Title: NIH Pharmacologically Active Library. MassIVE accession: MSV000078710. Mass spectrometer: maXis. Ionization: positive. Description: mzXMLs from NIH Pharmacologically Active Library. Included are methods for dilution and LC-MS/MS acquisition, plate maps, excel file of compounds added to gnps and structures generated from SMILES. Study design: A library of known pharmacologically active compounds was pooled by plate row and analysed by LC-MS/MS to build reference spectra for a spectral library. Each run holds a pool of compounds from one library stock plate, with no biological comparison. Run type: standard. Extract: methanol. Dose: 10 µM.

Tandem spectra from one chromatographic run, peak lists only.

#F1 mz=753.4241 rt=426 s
> 94.0696 358
> 157.9810 310
> 226.9516 277
> 249.0346 236
> 249.1477 270
> 334.2848 331
> 360.0050 304
> 423.2816 378
> 430.7755 243
> 495.2423 304
> 496.2515 270
> 496.2762 283
> 607.3911 250
> 641.6530 263
> 656.8058 250
> 685.4272 932
> 686.4326 999
> 687.4507 263
> 692.8869 385
> 709.4193 283
> 720.3710 277
> 750.9838 277

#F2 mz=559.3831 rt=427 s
> 104.1348 124
> 147.1124 167
> 196.9455 202
> 237.0767 128
> 251.1015 210
> 255.1238 124
> 297.2530 132
> 302.2391 128
> 303.1498 218
> 331.7133 144
> 341.9151 128
> 361.0329 152
> 431.1928 132
> 436.1874 155
> 495.4062 179
> 497.1266 128
> 506.1221 194
> 508.5564 214
> 514.3719 124
> 527.3995 171
> 533.3537 159
> 559.3835 999

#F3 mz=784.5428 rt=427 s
> 101.1045 135
> 107.0721 149
> 122.0954 999
> 123.0954 240
> 124.0686 155
> 124.0895 209
> 125.0726 128
> 176.1389 182
> 383.1367 253
> 439.2071 358
> 452.2701 186
> 453.3120 145
> 495.2652 260
> 543.4722 149
> 550.7533 135
> 552.3472 192
> 607.3747 135
> 625.4320 172
> 685.4385 459
> 686.4418 203
> 697.5259 169
> 781.5384 162

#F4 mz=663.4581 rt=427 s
> 147.1156 52
> 251.0449 81
> 307.1124 93
> 327.0247 21
> 327.0766 496
> 328.0798 103
> 363.1707 27
> 383.1418 997
> 384.1433 215
> 385.1485 40
> 439.2032 999
> 440.2065 322
> 441.2086 75
> 495.2635 953
> 496.2688 291
> 497.2679 86
> 551.3250 360
> 552.3300 126
> 553.3269 31
> 607.3901 145
> 608.3935 63
> 609.3974 26

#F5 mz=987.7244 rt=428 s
> 129.9812 93
> 161.1210 95
> 167.1178 83
> 224.8396 85
> 321.1771 99
> 325.1966 174
> 325.2711 999
> 326.1363 85
> 326.1779 103
> 326.2744 549
> 328.3181 91
> 329.2420 138
> 385.3019 97
> 607.4155 116
> 664.0535 91
> 685.4302 726
> 685.5437 91
> 686.4382 302
> 686.5255 93
> 687.4313 138
> 765.5620 85
> 970.3318 97

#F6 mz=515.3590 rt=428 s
> 103.9278 149
> 131.0863 145
> 143.9526 149
> 225.8883 98
> 231.1263 114
> 237.0766 133
> 242.9723 104
> 297.1363 104
> 298.8198 136
> 302.1595 114
> 304.1660 130
> 319.2610 126
> 320.3252 130
> 367.2273 174
> 387.9944 101
> 413.3008 123
> 427.4482 104
> 487.6752 104
> 490.4393 136
> 512.4056 98
> 513.3882 95
> 515.3560 999

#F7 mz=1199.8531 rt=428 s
> 216.1773 79
> 249.1225 56
> 310.8847 52
> 377.7367 56
> 382.7978 71
> 495.2659 88
> 519.7620 78
> 532.8922 54
> 535.1523 56
> 535.6543 62
> 537.3958 999
> 537.4801 75
> 538.4020 240
> 540.3619 59
> 654.1661 72
> 684.3265 58
> 685.4365 487
> 686.4485 457
> 687.4420 90
> 688.4198 70
> 746.5993 55
> 971.8266 55

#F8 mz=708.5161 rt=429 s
> 303.0945 76
> 315.9093 74
> 327.0740 120
> 328.0875 72
> 335.0021 83
> 383.1356 226
> 384.1414 120
> 439.1966 446
> 440.2088 103
> 495.2625 999
> 496.2655 195
> 535.3045 74
> 551.3279 403
> 552.3240 162
> 607.3916 413
> 608.3872 160
> 609.4101 110
> 648.9185 72
> 663.4488 271
> 664.4684 93
> 665.4778 77
> 666.4871 74

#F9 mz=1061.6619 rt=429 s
> 156.1361 33
> 157.1366 22
> 167.0278 23
> 205.9651 21
> 266.9732 21
> 326.7658 24
> 353.6775 24
> 399.2108 999
> 400.2111 400
> 401.2062 140
> 402.2129 34
> 593.4240 21
> 685.4332 51

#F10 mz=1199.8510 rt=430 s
> 118.0642 95
> 230.9540 79
> 236.8715 91
> 270.2482 93
> 270.9653 99
> 372.0143 97
> 435.2610 80
> 468.1660 75
> 493.0789 97
> 530.7095 100
> 532.4441 95
> 537.3909 999
> 537.9695 75
> 538.3882 581
> 539.3963 163
> 639.4619 75
> 685.4329 581
> 685.5197 97
> 686.4472 135
> 687.4415 139
> 916.3777 82
> 1004.0624 77

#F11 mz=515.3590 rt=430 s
> 129.9449 338
> 133.0328 415
> 143.0110 523
> 145.0077 584
> 177.1600 615
> 184.8906 661
> 218.8722 553
> 225.7927 415
> 229.2150 77
> 242.9879 722
> 263.8636 353
> 273.1319 476
> 278.8122 599
> 282.7242 400
> 460.0024 277
> 485.3443 384
> 487.8204 876
> 513.4020 615
> 515.3513 999

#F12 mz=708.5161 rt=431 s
> 116.0700 99
> 203.0930 106
> 229.8904 89
> 265.9724 93
> 383.1406 207
> 388.7476 89
> 439.2034 574
> 440.2021 163
> 495.2664 999
> 496.2709 477
> 497.2650 137
> 551.3253 420
> 552.3301 209
> 607.3893 317
> 608.3900 140
> 609.3975 131
> 663.4506 114
> 664.4328 152
> 684.1183 93
> 688.1223 99
> 705.4753 127
> 706.4817 93

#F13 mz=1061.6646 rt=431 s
> 45.0527 79
> 137.8365 77
> 150.1015 77
> 228.9619 81
> 239.1128 77
> 289.2402 95
> 310.2184 75
> 318.2057 99
> 338.9589 75
> 358.3012 113
> 359.3142 83
> 397.9727 86
> 399.2089 999
> 399.3835 75
> 400.2146 318
> 401.2097 203
> 402.1167 88
> 685.4299 198
> 686.4272 185
> 687.6994 75
> 848.4225 90
> 892.2872 75

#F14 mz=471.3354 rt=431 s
> 128.9530 459
> 170.0976 999
> 174.0898 803
> 227.9751 475
> 236.1245 754
> 250.1949 557
> 261.1387 573
> 262.2333 671
> 267.0251 590
> 287.9351 393
> 289.0033 393
> 294.3434 475
> 296.1970 623
> 305.7092 655
> 307.1132 803
> 324.2736 492
> 333.1213 573
> 371.0053 540
> 407.4384 557
> 465.7359 360
> 468.9801 278
> 469.4156 459

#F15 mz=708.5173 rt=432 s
> 231.1685 140
> 254.9742 140
> 327.0682 414
> 381.1715 140
> 383.1393 354
> 384.1514 240
> 430.7462 160
> 439.2058 757
> 440.1986 385
> 495.2614 902
> 496.2645 554
> 545.6871 154
> 551.3278 999
> 552.3271 183
> 607.3885 488
> 608.3948 237
> 609.3854 268
> 663.4427 268
> 664.4542 225
> 687.4378 168
> 688.4678 223
> 706.4711 160

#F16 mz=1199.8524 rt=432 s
> 237.1469 70
> 270.2315 70
> 368.1964 65
> 405.1914 75
> 427.1681 63
> 474.7471 61
> 499.1606 64
> 537.1981 68
> 537.3920 999
> 538.2190 64
> 538.3900 77
> 539.3856 221
> 539.4748 68
> 540.3917 81
> 540.4321 67
> 540.4784 60
> 543.9729 63
> 545.7091 65
> 592.7932 67
> 685.4348 515
> 686.4367 234
> 687.4190 67

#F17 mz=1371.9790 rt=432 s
> 275.9512 85
> 439.2077 88
> 495.2601 178
> 496.2649 116
> 551.3344 276
> 551.5779 67
> 552.2718 73
> 552.3354 217
> 553.3350 71
> 570.1792 71
> 570.6735 76
> 605.5916 67
> 607.3915 473
> 608.3842 206
> 641.7280 76
> 663.4471 999
> 664.4535 463
> 665.4524 221
> 685.4326 67
> 686.4645 82
> 708.5162 162
> 709.5046 126

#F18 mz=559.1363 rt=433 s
> 142.9465 583
> 146.1024 566
> 149.0182 533
> 158.9705 916
> 189.1253 599
> 190.0489 733
> 207.0372 583
> 209.0065 883
> 223.0641 666
> 226.0533 999
> 236.0814 750
> 249.0939 649
> 267.9981 883
> 355.8474 599
> 355.9751 533
> 369.3466 716
> 389.2534 633
> 407.1366 599
> 455.3434 616
> 481.2261 666
> 542.5670 683
> 557.3769 599

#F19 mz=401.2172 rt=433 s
> 98.9862 593
> 136.1194 680
> 137.1269 461
> 147.1146 527
> 190.9994 472
> 191.1397 999
> 210.0274 450
> 216.0220 516
> 238.0549 450
> 266.1116 483
> 271.1072 593
> 278.0758 900
> 289.0638 461
> 305.0514 516
> 324.6603 516
> 330.0330 450
> 352.6808 560
> 353.1830 702
> 353.6777 483
> 354.6807 472
> 372.1173 450
> 384.2512 527

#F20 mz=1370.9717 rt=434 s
> 394.8850 90
> 439.2057 108
> 450.8104 83
> 495.2627 125
> 496.2682 265
> 551.3235 508
> 552.3277 144
> 552.3792 137
> 553.3304 104
> 605.5963 108
> 607.3886 685
> 608.3827 238
> 609.3721 123
> 609.4148 101
> 663.4523 999
> 664.4561 584
> 665.4478 168
> 665.4539 132
> 685.4460 88
> 686.4403 104
> 708.5087 234
> 709.5115 118

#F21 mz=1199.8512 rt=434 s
> 129.9924 67
> 226.9498 56
> 316.8929 68
> 401.8607 67
> 467.8466 61
> 471.3228 58
> 483.9238 62
> 491.1045 62
> 514.3170 95
> 535.9715 62
> 537.1933 67
> 537.3915 999
> 538.3979 259
> 538.5668 64
> 539.3954 107
> 541.4827 65
> 551.3477 71
> 662.8325 71
> 685.2684 67
> 685.4343 501
> 686.4415 90
> 687.4422 86

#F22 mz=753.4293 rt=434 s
> 94.0671 151
> 157.1264 178
> 159.0809 138
> 225.9509 188
> 317.9355 141
> 346.7972 155
> 474.2960 195
> 490.7517 141
> 495.2607 175
> 554.2893 141
> 609.2556 135
> 648.4124 195
> 666.3318 158
> 682.9258 155
> 685.4311 999
> 686.4338 353
> 687.4229 168
> 696.8312 148
> 729.9745 161
> 749.5025 178
> 750.4993 272
> 751.4839 212

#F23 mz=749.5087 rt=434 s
> 215.0198 178
> 343.1744 143
> 391.9282 129
> 400.8041 132
> 407.2250 118
> 439.1764 139
> 496.2539 136
> 496.2918 164
> 532.4019 171
> 551.3173 171
> 576.3644 122
> 587.5322 118
> 607.4000 167
> 608.2587 129
> 685.4314 787
> 685.5106 129
> 686.4444 338
> 692.4144 146
> 701.9526 122
> 711.3757 188
> 719.3447 132
> 749.5057 999

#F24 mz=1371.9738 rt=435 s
> 376.8167 64
> 380.8145 56
> 495.2625 224
> 496.2717 72
> 512.3967 57
> 551.3269 264
> 552.3292 127
> 607.3870 670
> 608.0535 55
> 608.2548 61
> 608.3936 254
> 609.3830 77
> 663.4530 999
> 664.4564 404
> 664.5359 76
> 664.8145 71
> 665.4576 151
> 685.4490 62
> 708.5073 334
> 709.5170 111
> 711.5095 54
> 770.5045 65

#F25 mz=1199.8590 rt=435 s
> 195.1369 60
> 250.8817 69
> 262.1947 56
> 323.1206 57
> 333.1359 59
> 385.8062 69
> 397.4329 67
> 452.5411 64
> 486.2962 59
> 510.3579 59
> 529.5271 67
> 537.3919 999
> 538.3994 228
> 539.3962 78
> 544.2892 59
> 548.2060 73
> 678.3211 57
> 685.4371 569
> 686.4356 201
> 687.4554 126
> 703.4363 71
> 819.7634 62

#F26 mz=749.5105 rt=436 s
> 167.1050 157
> 359.2086 116
> 372.8708 173
> 374.8643 129
> 425.7629 167
> 484.9803 129
> 496.8825 145
> 497.2642 122
> 552.2444 116
> 591.3312 138
> 607.4031 141
> 608.4047 177
> 638.2092 157
> 648.4570 157
> 683.4523 125
> 685.4380 999
> 686.4230 414
> 706.9670 122
> 709.3714 135
> 711.3927 122
> 736.5077 167
> 749.5082 257

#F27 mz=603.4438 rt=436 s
> 221.0119 189
> 305.1801 278
> 337.1105 229
> 369.2282 179
> 402.3518 318
> 404.2704 159
> 432.2841 154
> 464.1817 184
> 494.1262 169
> 499.3561 159
> 502.2646 268
> 517.3456 388
> 517.3638 368
> 519.3532 179
> 539.1188 303
> 556.4377 179
> 562.2652 194
> 563.4268 149
> 578.3923 179
> 579.4124 189
> 601.3818 229
> 603.4406 999

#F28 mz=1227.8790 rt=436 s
> 259.1705 101
> 287.7727 119
> 294.0597 94
> 312.3319 101
> 395.2175 94
> 397.8293 126
> 466.3927 94
> 474.8511 96
> 499.1516 99
> 552.7629 151
> 565.4246 999
> 566.4348 546
> 566.6013 99
> 566.7150 131
> 567.4310 240
> 568.4244 114
> 569.3667 121
> 569.5092 119
> 685.3259 111
> 685.4187 480
> 686.4440 356
> 688.4348 109

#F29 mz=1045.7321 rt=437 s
> 145.0315 51
> 193.1178 58
> 228.1913 63
> 269.8684 67
> 382.1863 57
> 382.3108 60
> 383.2745 999
> 384.2760 150
> 385.1764 54
> 385.2840 155
> 439.1934 77
> 495.2662 151
> 551.3263 83
> 607.3735 90
> 607.4201 77
> 686.4179 106
> 686.4480 67
> 691.4017 124
> 691.4460 54
> 691.9134 151
> 692.4050 63
> 720.3517 73

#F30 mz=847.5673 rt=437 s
> 185.1062 677
> 186.0939 418
> 186.1282 539
> 191.1178 259
> 200.8581 243
> 207.1461 227
> 225.1319 248
> 262.9103 280
> 281.3199 233
> 340.1101 248
> 378.8822 264
> 384.2162 248
> 422.8228 233
> 608.4012 222
> 611.3848 264
> 685.4424 999
> 686.4280 460
> 720.3768 222
> 765.3300 222
> 785.5786 375
> 808.0006 391
> 843.6282 280

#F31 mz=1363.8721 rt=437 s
> 220.1664 141
> 226.9603 155
> 460.4159 158
> 495.2659 135
> 495.2993 141
> 551.3268 279
> 589.3430 148
> 607.3918 360
> 645.3447 272
> 663.4432 360
> 664.4547 145
> 685.4083 353
> 698.9556 135
> 700.3349 131
> 701.4039 999
> 701.5732 141
> 702.4095 427
> 703.4232 437
> 703.4777 135
> 704.3701 145
> 708.5031 138
> 872.5805 151

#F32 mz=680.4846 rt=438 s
> 251.0439 36
> 302.3736 27
> 307.1119 51
> 327.0776 268
> 383.1399 290
> 384.1380 92
> 413.6571 33
> 439.2015 892
> 440.2029 186
> 442.2022 33
> 495.2634 999
> 496.2658 441
> 497.2702 66
> 551.3278 358
> 552.3299 165
> 553.3298 32
> 607.3895 206
> 608.3930 140
> 609.3884 34
> 609.4231 29
> 663.4483 108
> 664.4462 74

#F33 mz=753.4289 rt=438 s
> 133.0877 176
> 136.0034 155
> 216.9209 159
> 307.9260 222
> 320.9092 155
> 339.1086 173
> 340.3742 244
> 422.0986 176
> 494.3383 148
> 495.2582 159
> 507.1158 176
> 535.3063 148
> 551.3190 272
> 685.4293 999
> 686.4357 660
> 691.4457 173
> 692.4011 201
> 693.3888 169
> 694.9095 152
> 701.4780 194
> 709.3704 155
> 713.9578 173

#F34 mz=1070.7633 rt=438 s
> 137.0546 92
> 154.1394 98
> 163.0262 98
> 206.1581 155
> 221.1743 215
> 224.1534 92
> 248.1555 98
> 250.1802 310
> 251.1807 123
> 255.9389 98
> 263.0006 102
> 266.1683 92
> 359.3101 104
> 405.2580 110
> 410.2531 94
> 411.2068 94
> 613.9365 133
> 663.4526 102
> 685.4340 999
> 686.4354 372
> 687.3975 121
> 687.4384 174

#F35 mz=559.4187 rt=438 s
> 134.0999 156
> 148.9258 142
> 157.9257 152
> 200.1563 114
> 205.1942 138
> 219.2135 135
> 225.1258 145
> 229.1935 138
> 232.7993 121
> 251.1051 111
> 251.2218 124
> 273.1643 149
> 277.7824 187
> 312.1208 176
> 339.1452 131
> 450.9624 111
> 521.3325 128
> 526.3205 197
> 533.1827 118
> 557.2359 118
> 557.4473 321
> 559.4165 999

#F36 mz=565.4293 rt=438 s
> 151.8719 187
> 158.9629 236
> 200.1873 258
> 250.7615 198
> 251.1682 181
> 295.1664 143
> 310.3090 181
> 312.9124 176
> 320.0113 252
> 335.1108 176
> 407.9361 220
> 449.1046 170
> 456.1379 236
> 499.2803 148
> 523.4296 263
> 536.8334 159
> 546.4449 154
> 561.3922 154
> 562.4066 187
> 562.4396 187
> 563.3716 999
> 565.4269 280

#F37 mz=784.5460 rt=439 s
> 87.9556 43
> 107.0743 46
> 122.0395 41
> 122.0968 999
> 123.0927 298
> 124.0872 194
> 150.9880 39
> 268.8887 40
> 360.1296 42
> 439.2042 93
> 441.1893 42
> 495.2615 151
> 496.2728 39
> 551.3266 65
> 607.3884 55
> 634.9048 39
> 664.4485 55
> 685.4344 50
> 686.4454 67
> 687.4364 54
> 765.5125 39
> 781.5347 52

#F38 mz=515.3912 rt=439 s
> 158.0761 92
> 158.9556 120
> 162.9146 95
> 173.0461 162
> 187.1518 135
> 212.1491 138
> 237.0000 104
> 341.2713 135
> 362.7177 129
> 367.2845 120
> 371.1740 116
> 385.2902 116
> 405.3159 89
> 408.7813 113
> 431.2300 132
> 463.0294 101
> 503.7695 116
> 511.6130 147
> 512.4146 116
> 512.4552 95
> 513.3973 120
> 515.3900 999

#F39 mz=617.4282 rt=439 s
> 101.0625 195
> 203.1241 139
> 203.1525 98
> 218.9280 116
> 240.9599 176
> 258.2392 105
> 290.0023 184
> 291.1491 139
> 372.2138 150
> 372.2830 131
> 524.0452 146
> 544.0662 86
> 559.4188 86
> 565.6074 86
> 572.4027 233
> 573.3731 101
> 579.4370 139
> 596.0643 105
> 614.3763 150
> 614.5194 116
> 614.8698 101
> 617.4244 999

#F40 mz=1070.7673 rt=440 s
> 213.0226 256
> 250.1816 209
> 250.2169 187
> 266.1758 274
> 267.1747 178
> 281.0599 195
> 359.3255 221
> 405.2639 195
> 405.3600 178
> 406.2966 195
> 407.2295 209
> 409.2563 213
> 411.1732 230
> 411.3055 308
> 413.2631 465
> 430.8374 230
> 437.2937 191
> 607.3644 339
> 663.4279 239
> 685.4298 999
> 686.4213 265
> 708.5394 204

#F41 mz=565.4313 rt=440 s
> 75.8973 319
> 111.1192 312
> 149.0621 418
> 227.0895 283
> 228.0623 227
> 244.2117 234
> 268.2168 220
> 322.8665 177
> 352.6749 241
> 373.9823 312
> 445.1786 227
> 497.3794 248
> 503.2782 142
> 529.3209 255
> 533.4639 191
> 552.8945 319
> 561.5298 227
> 562.3696 163
> 562.8606 326
> 563.3745 999
> 563.4368 305
> 565.4258 234

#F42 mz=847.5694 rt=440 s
> 182.1055 178
> 182.1847 205
> 183.0952 182
> 184.1120 209
> 185.0557 174
> 185.1144 999
> 186.1222 550
> 187.0946 310
> 187.1300 321
> 189.1389 201
> 226.9455 174
> 290.9725 194
> 359.9521 178
> 458.7992 190
> 607.4155 182
> 621.3719 298
> 685.4380 585
> 686.4160 197
> 686.4597 287
> 691.4730 182
> 808.0132 182
> 845.5947 228

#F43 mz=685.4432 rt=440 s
> 497.2720 8
> 685.4349 999

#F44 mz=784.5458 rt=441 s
> 52.9211 70
> 82.0876 71
> 101.0664 76
> 106.0711 99
> 107.0732 155
> 122.0042 70
> 122.0958 999
> 123.0937 216
> 124.0886 238
> 125.0843 79
> 147.1219 64
> 251.0485 70
> 282.9447 65
> 439.2136 202
> 440.2103 76
> 495.2646 140
> 551.3284 80
> 552.3321 77
> 569.8133 71
> 685.4177 125
> 686.4277 91
> 742.2272 68

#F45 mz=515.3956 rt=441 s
> 105.0058 459
> 109.1058 802
> 129.9629 721
> 173.0093 688
> 184.8796 524
> 187.0727 999
> 202.1295 671
> 207.0230 442
> 271.1419 639
> 280.0728 459
> 302.1489 933
> 310.9933 557
> 313.1944 524
> 315.1876 802
> 320.7596 557
> 347.2015 606
> 383.3195 524
> 400.2865 442
> 417.2671 590
> 445.6571 704
> 457.2610 737
> 513.3066 639

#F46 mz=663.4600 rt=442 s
> 147.1145 45
> 251.0464 68
> 307.1098 53
> 327.0774 238
> 328.0815 42
> 383.1397 460
> 384.1421 95
> 385.1445 22
> 439.2017 628
> 440.2050 179
> 441.2066 30
> 495.2656 999
> 496.2679 297
> 497.2690 48
> 551.3270 389
> 552.3314 149
> 553.3329 53
> 607.3895 132
> 608.3875 53
> 609.3911 24
> 647.4037 21

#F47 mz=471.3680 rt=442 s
> 124.1172 61
> 130.9906 164
> 161.0224 251
> 162.9044 179
> 199.1104 159
> 205.0575 184
> 251.0707 205
> 262.0753 261
> 285.1016 174
> 336.6723 271
> 357.0125 256
> 358.2320 210
> 367.1927 154
> 371.6685 169
> 418.9073 236
> 471.3657 999

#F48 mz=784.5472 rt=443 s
> 51.0002 123
> 99.0675 108
> 107.0726 242
> 122.0959 999
> 123.0997 209
> 124.0859 216
> 125.0948 112
> 196.9369 97
> 330.0874 93
> 361.1461 101
> 495.2592 138
> 551.3248 99
> 552.3227 155
> 576.3170 95
> 606.8561 117
> 608.3945 130
> 664.4429 106
> 685.4331 132
> 686.4319 388
> 687.4509 151
> 692.4777 101
> 781.5705 108

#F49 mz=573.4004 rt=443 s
> 157.1040 99
> 244.8402 106
> 289.1418 41
> 304.6937 84
> 306.2590 55
> 314.2061 99
> 386.1538 77
> 425.3355 82
> 473.3042 135
> 491.6651 51
> 495.8844 94
> 513.2120 77
> 558.8396 68
> 570.3552 89
> 571.4775 58
> 573.3958 999

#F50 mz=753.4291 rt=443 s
> 73.0020 161
> 94.0660 251
> 319.9938 158
> 425.2698 158
> 447.2889 144
> 495.2477 241
> 495.2950 151
> 552.3374 158
> 578.3208 144
> 592.8756 151
> 608.4015 171
> 610.2586 148
> 647.4235 178
> 684.7375 218
> 685.4361 999
> 686.4377 422
> 687.4450 174
> 691.4106 309
> 691.9049 154
> 692.4116 154
> 694.6582 168
> 723.3704 144

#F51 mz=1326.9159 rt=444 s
> 327.0645 33
> 363.1726 52
> 383.1603 45
> 384.1396 32
> 439.2034 158
> 440.2046 68
> 441.2016 33
> 495.2645 599
> 496.2631 240
> 497.2715 60
> 551.3272 999
> 552.3292 271
> 553.3287 91
> 607.3901 724
> 608.3935 378
> 609.3989 71
> 610.3944 44
> 663.4512 891
> 663.5335 38
> 664.4571 432
> 665.4625 142
> 666.4565 61

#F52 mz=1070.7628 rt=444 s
> 178.1187 118
> 221.1735 178
> 221.1987 95
> 236.1664 75
> 250.1132 83
> 266.1727 126
> 292.2268 77
> 335.8515 88
> 349.1853 83
> 351.2115 95
> 359.3015 96
> 362.3019 78
> 363.3247 74
> 405.2642 78
> 405.3122 83
> 408.2996 98
> 413.3243 96
> 560.7994 80
> 670.5991 78
> 685.4366 999
> 686.4380 307
> 687.4440 203

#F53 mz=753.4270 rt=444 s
> 94.0638 163
> 242.1355 137
> 325.0843 163
> 389.2267 140
> 459.4349 153
> 479.2295 143
> 525.0941 156
> 551.3235 140
> 551.9733 150
> 608.2769 169
> 647.0997 169
> 647.4022 225
> 685.4395 999
> 686.4373 553
> 687.4420 325
> 688.4505 143
> 691.4146 146
> 691.9177 150
> 692.9396 137
> 693.4104 163
> 750.9896 179
> 751.5175 169

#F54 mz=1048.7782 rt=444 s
> 113.0706 68
> 145.9608 69
> 193.8823 82
> 362.9189 65
> 371.6959 66
> 383.3133 999
> 384.3163 495
> 385.2215 84
> 385.2886 85
> 390.2877 62
> 439.2082 114
> 495.2592 170
> 495.2683 119
> 496.2436 78
> 551.3306 234
> 552.3303 111
> 607.3947 102
> 608.3865 171
> 663.4449 188
> 664.4570 68
> 685.4403 146
> 686.4257 84

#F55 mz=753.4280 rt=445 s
> 88.9890 146
> 89.0660 102
> 90.0832 102
> 94.0655 222
> 274.0767 116
> 327.0176 106
> 339.6738 104
> 439.2134 125
> 452.7316 104
> 495.2676 241
> 643.7267 123
> 662.4133 113
> 685.4328 999
> 686.4357 534
> 687.4367 257
> 692.9077 102
> 693.4048 120
> 716.0026 104
> 719.3831 102
> 736.7291 116
> 749.5126 116
> 750.4841 118

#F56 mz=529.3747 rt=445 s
> 96.0403 31
> 217.0855 185
> 226.9605 142
> 252.8780 247
> 304.7147 105
> 304.9371 191
> 339.3144 166
> 340.3564 234
> 346.7681 278
> 356.2159 265
> 369.2822 265
> 429.2944 160
> 435.8632 105
> 442.3067 197
> 483.3710 191
> 514.9408 290
> 519.2948 234
> 526.3533 185
> 527.4041 86
> 527.5640 80
> 529.3715 999

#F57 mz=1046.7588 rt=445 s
> 124.1062 118
> 337.8458 130
> 383.3130 999
> 384.3077 199
> 385.2927 120
> 387.1560 123
> 411.2963 140
> 424.1996 157
> 495.2704 145
> 496.2763 135
> 535.2997 155
> 551.3219 233
> 662.4513 118
> 663.4494 204
> 685.4339 471
> 686.4323 167
> 691.4120 182
> 691.9292 218
> 692.4167 304
> 692.9135 221
> 693.4307 236
> 701.9009 120

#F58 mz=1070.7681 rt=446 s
> 116.0550 191
> 172.1153 191
> 179.1737 196
> 224.8814 215
> 228.1404 191
> 250.1791 205
> 252.8875 239
> 323.0883 210
> 347.2167 201
> 358.3076 263
> 362.3047 191
> 386.1736 196
> 404.2068 205
> 405.2536 225
> 409.2462 196
> 410.2515 186
> 410.2797 201
> 411.1752 196
> 648.4012 220
> 685.4283 999
> 686.4385 411
> 693.4108 191

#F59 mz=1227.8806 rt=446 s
> 219.1667 137
> 259.1259 119
> 278.8919 119
> 306.8726 110
> 433.1747 116
> 489.7432 140
> 549.7075 146
> 551.3326 107
> 553.0589 134
> 562.7473 119
> 565.4253 999
> 566.4268 629
> 566.7299 137
> 584.7768 116
> 685.4365 570
> 685.5350 134
> 686.4417 179
> 687.4424 260
> 691.4363 110
> 711.8173 116
> 1118.6364 122
> 1158.6936 113

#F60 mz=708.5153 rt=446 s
> 144.9814 71
> 327.0784 106
> 383.1389 312
> 384.1400 181
> 423.7039 80
> 439.2023 640
> 440.2074 197
> 442.5037 77
> 461.6731 66
> 495.2662 999
> 496.2706 320
> 497.2691 70
> 551.3304 643
> 552.3307 268
> 607.3862 254
> 608.3853 111
> 609.4337 70
> 663.4492 238
> 673.5039 75
> 687.4545 87
> 691.4158 72
> 699.9042 74
